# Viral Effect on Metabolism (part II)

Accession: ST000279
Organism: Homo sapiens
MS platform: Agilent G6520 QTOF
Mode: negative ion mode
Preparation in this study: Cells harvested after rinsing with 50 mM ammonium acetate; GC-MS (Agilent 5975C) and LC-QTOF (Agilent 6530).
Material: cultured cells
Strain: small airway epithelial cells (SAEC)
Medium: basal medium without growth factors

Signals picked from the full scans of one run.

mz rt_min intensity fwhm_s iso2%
299.096 8.19 2.5e3 30 -
391.072 8.19 1.5e3 32 -
206.022 8.19 1.4e3 9 -
347.005 8.19 1.4e3 27 -
382.078 8.19 1.2e3 18 -
677.019 8.19 1.2e3 17 -
444.985 8.21 1.5e3 19 -
250.045 8.21 1.5e3 17 -
402.057 8.21 1.3e3 11 -
655.037 8.23 3.3e3 18 -
883.038 8.23 1.8e3 18 -
825.087 8.23 1.8e3 19 -
374.073 8.23 1.3e3 38 -
453.009 8.24 2.4e3 21 -
712.996 8.24 2.0e3 17 -
941.005 8.24 1.6e3 18 -
233.047 8.24 1.6e3 34 -
451.010 8.26 3.6e3 23 -
714.994 8.26 2.5e3 17 -
881.036 8.26 2.0e3 26 -
619.061 8.26 1.9e3 21 -
472.990 8.26 1.9e3 24 -
774.949 8.26 1.6e3 18 -
490.981 8.28 2.2e3 21 -
508.970 8.28 2.0e3 20 -
510.968 8.28 1.8e3 17 -
214.041 8.29 3.4e3 11 -
380.972 8.29 1.8e3 33 -
770.957 8.29 1.5e3 14 -
113.034 8.29 1.4e3 37 -
604.901 8.31 3.1e3 16 -
548.941 8.31 2.5e3 16 -
606.898 8.31 2.1e3 16 -
772.954 8.31 2.1e3 15 -
664.859 8.31 1.5e3 14 -
438.029 8.31 1.5e3 26 -
544.950 8.33 3.9e3 22 -
226.999 8.33 3.5e3 31 -
376.895 8.33 3.4e3 20 -
289.065 8.33 2.6e3 13 -
602.904 8.33 1.8e3 15 -
716.991 8.33 1.5e3 16 -
830.916 8.33 1.4e3 17 -
433.024 8.33 1.4e3 15 -
330.979 8.34 3.1e3 199 -
380.896 8.34 2.8e3 18 -
284.958 8.34 2.5e3 24 -
436.850 8.34 2.4e3 16 -
315.034 8.34 1.6e3 32 -
119.135 8.34 1.3e3 169 -
282.960 8.36 3.9e3 24 -
307.005 8.36 2.2e3 21 -
662.861 8.36 1.5e3 16 -
276.049 8.36 1.5e3 44 -
316.059 8.36 1.3e3 17 -
494.807 8.36 1.2e3 17 -
398.879 8.36 1.2e3 18 -
265.006 8.38 3.1e3 8 -
322.948 8.38 2.4e3 16 -
340.918 8.38 2.2e3 20 -
268.801 8.38 2.1e3 24 -
434.853 8.38 1.8e3 18 -
339.049 8.38 1.5e3 16 -
388.819 8.38 1.3e3 43 -
400.875 8.38 1.3e3 18 -
398.875 8.38 1.3e3 14 -
388.927 8.38 1.3e3 6 -
494.812 8.38 1.2e3 7 -
594.960 8.39 1.5e3 53 -
211.066 8.41 2.3e3 34 -
342.916 8.41 1.8e3 20 -
438.851 8.41 1.6e3 17 -
206.022 8.41 1.4e3 5 -
464.103 8.43 1.4e3 17 -
689.106 8.43 1.4e3 11 -
270.797 8.44 1.5e3 26 -
376.983 8.44 1.3e3 6 -
579.016 8.46 2.7e3 15 -
289.071 8.46 2.3e3 40 -
605.997 8.46 1.3e3 144 -
638.971 8.48 2.6e3 16 -
696.932 8.48 2.1e3 14 -
152.938 8.48 2.0e3 42 -
266.803 8.48 1.5e3 16 -
698.928 8.48 1.4e3 15 -
640.972 8.48 1.3e3 15 -
754.890 8.48 1.3e3 14 -
581.011 8.49 3.6e3 12 -
309.076 8.49 3.1e3 11 -
694.948 8.49 1.7e3 12 -
193.007 8.49 1.5e3 27 -
544.962 8.51 1.5e3 13 -
198.891 8.51 1.3e3 24 -
465.097 8.53 2.8e3 16 -
233.001 8.53 2.6e3 45 -
427.123 8.53 1.9e3 16 -
636.976 8.53 1.8e3 16 -
485.083 8.53 1.7e3 19 -
255.105 8.53 1.5e3 30 -
320.945 8.53 1.4e3 6 -
783.132 8.53 1.4e3 17 -
181.002 8.54 3.5e3 40 -
543.039 8.54 1.4e3 10 -
234.003 8.54 1.4e3 44 -
839.097 8.54 1.4e3 18 -
246.980 8.56 2.2e3 83 -
665.222 8.56 2.2e3 20 -
723.180 8.56 1.9e3 19 -
841.095 8.56 1.5e3 17 -
405.071 8.56 1.3e3 13 -
253.219 8.58 1.9e3 10 -
781.138 8.58 1.7e3 17 -
202.053 8.58 1.4e3 35 -
161.994 8.59 2.1e3 51 -
507.057 8.59 1.3e3 40 -
899.057 8.59 1.3e3 16 -
222.936 8.59 1.2e3 46 -
523.053 8.61 2.3e3 8 -
419.080 8.61 1.5e3 18 -
275.047 8.61 1.3e3 11 -
590.251 8.63 1.4e3 39 -
399.031 8.64 2.1e3 14 -
318.043 8.64 1.9e3 11 -
201.035 8.64 1.3e3 68 -
325.184 8.64 1.3e3 77 -
371.083 8.66 1.9e3 27 -
458.977 8.66 1.7e3 87 -
474.103 8.66 1.5e3 12 -
521.151 8.68 1.5e3 65 -
337.048 8.68 1.3e3 13 -
490.905 8.68 1.2e3 17 -
365.264 8.69 1.7e3 165 -
693.025 8.69 1.5e3 13 -
265.026 8.69 1.5e3 14 -
337.234 8.71 2.0e3 218 -
422.994 8.71 1.4e3 40 -
365.034 8.71 1.4e3 17 -
435.119 8.71 1.3e3 18 -
415.147 8.73 2.2e3 14 -
573.101 8.73 1.3e3 11 -
401.023 8.74 1.7e3 55 -
541.144 8.74 1.5e3 32 -
241.094 8.74 1.3e3 6 -
381.065 8.74 1.2e3 47 -
431.106 8.76 1.3e3 61 -
359.023 8.78 1.6e3 15 -
661.097 8.78 1.6e3 26 -
881.025 8.78 1.3e3 36 -
337.052 8.78 1.3e3 35 -
579.160 8.79 3.4e3 34 -
423.080 8.79 3.0e3 70 -
520.162 8.81 2.3e3 58 -
364.116 8.83 2.8e3 33 -
474.109 8.83 1.7e3 20 -
637.120 8.84 1.7e3 11 -
258.051 8.86 1.6e3 46 -
342.078 8.86 1.3e3 50 -
637.069 8.91 2.6e3 46 -
587.079 8.91 1.2e3 7 -
732.185 8.93 1.6e3 41 -
837.191 8.94 1.4e3 39 -
236.066 8.96 2.4e3 28 -
909.383 8.96 1.4e3 108 -
472.099 8.98 3.8e3 49 -
371.087 8.98 1.8e3 23 -
631.054 8.98 1.4e3 31 -
474.103 8.99 1.6e3 31 -
263.052 9.01 2.2e3 22 -
415.145 9.01 2.1e3 22 -
359.018 9.01 1.3e3 29 -
447.181 9.01 1.2e3 12 -
490.903 9.01 1.2e3 11 -
501.175 9.03 2.1e3 8 -
134.897 9.03 1.2e3 17 -
255.106 9.04 1.8e3 42 -
433.182 9.04 1.7e3 50 -
241.091 9.04 1.7e3 17 -
881.023 9.04 1.5e3 160 -
908.056 9.04 1.4e3 91 -
365.036 9.04 1.3e3 9 -
460.970 9.04 1.3e3 51 -
393.162 9.06 2.8e3 44 -
674.221 9.06 2.6e3 39 -
286.102 9.06 1.6e3 18 -
311.168 9.06 1.3e3 92 -
474.928 9.06 1.3e3 34 -
263.050 9.08 1.8e3 4 -
492.906 9.08 1.5e3 39 -
649.301 9.11 3.5e3 107 -
236.067 9.11 2.3e3 12 -
437.005 9.11 1.4e3 48 -
530.059 9.13 1.8e3 46 -
491.145 9.13 1.4e3 72 -
461.049 9.13 1.3e3 34 -
378.052 9.13 1.3e3 40 -
231.061 9.14 2.6e3 84 -
289.072 9.14 1.6e3 19 -
931.361 9.16 1.5e3 95 -
731.235 9.16 1.5e3 85 -
447.177 9.16 1.5e3 35 -
